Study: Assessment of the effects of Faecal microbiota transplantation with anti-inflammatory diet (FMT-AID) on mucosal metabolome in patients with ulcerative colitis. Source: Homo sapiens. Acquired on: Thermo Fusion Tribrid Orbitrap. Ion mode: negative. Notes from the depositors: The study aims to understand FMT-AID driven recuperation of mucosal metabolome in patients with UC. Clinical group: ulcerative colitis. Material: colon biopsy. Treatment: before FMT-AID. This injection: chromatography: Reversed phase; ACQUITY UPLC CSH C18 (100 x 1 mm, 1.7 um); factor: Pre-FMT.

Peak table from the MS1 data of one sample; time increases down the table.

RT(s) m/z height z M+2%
570 130.9470 3.6e4 - -
570 328.9042 3.0e4 - -
570 488.2384 2.7e4 - -
570 459.2628 2.4e4 - -
570 148.9390 2.2e4 - -
570 307.1553 2.1e4 - -
570 130.9291 1.9e4 - -
570 100.9354 1.8e4 - -
570 433.1293 1.7e4 - -
571 191.1078 1.4e5 - -
571 504.2032 1.2e5 - -
571 215.1654 9.3e4 - -
571 185.1184 5.9e4 - -
571 415.1988 4.1e4 - -
571 100.9350 3.2e4 - -
571 112.9873 2.6e4 - -
571 508.1803 2.5e4 - -
573 207.1392 2.9e5 - -
573 329.0476 2.3e5 - -
573 315.1819 5.6e4 - -
573 163.0765 3.2e4 - -
575 397.2606 1.7e5 1 -
575 356.1723 1.7e5 - -
575 377.1591 1.5e5 - -
575 393.1022 1.4e5 - -
575 429.1517 1.3e5 - -
575 351.1354 1.0e5 - -
575 293.1865 9.5e4 - -
575 257.0769 9.1e4 - -
575 506.3260 5.4e4 - -
575 621.2945 5.0e4 - -
577 210.0774 2.3e5 - -
577 377.2343 2.0e5 1 -
577 343.0731 1.8e5 1 -
577 195.1392 1.5e5 - -
577 378.1545 1.2e5 - -
577 355.1772 5.8e4 - -
577 209.1549 4.6e4 - -
577 448.3082 3.8e4 - -
577 287.1873 3.7e4 - -
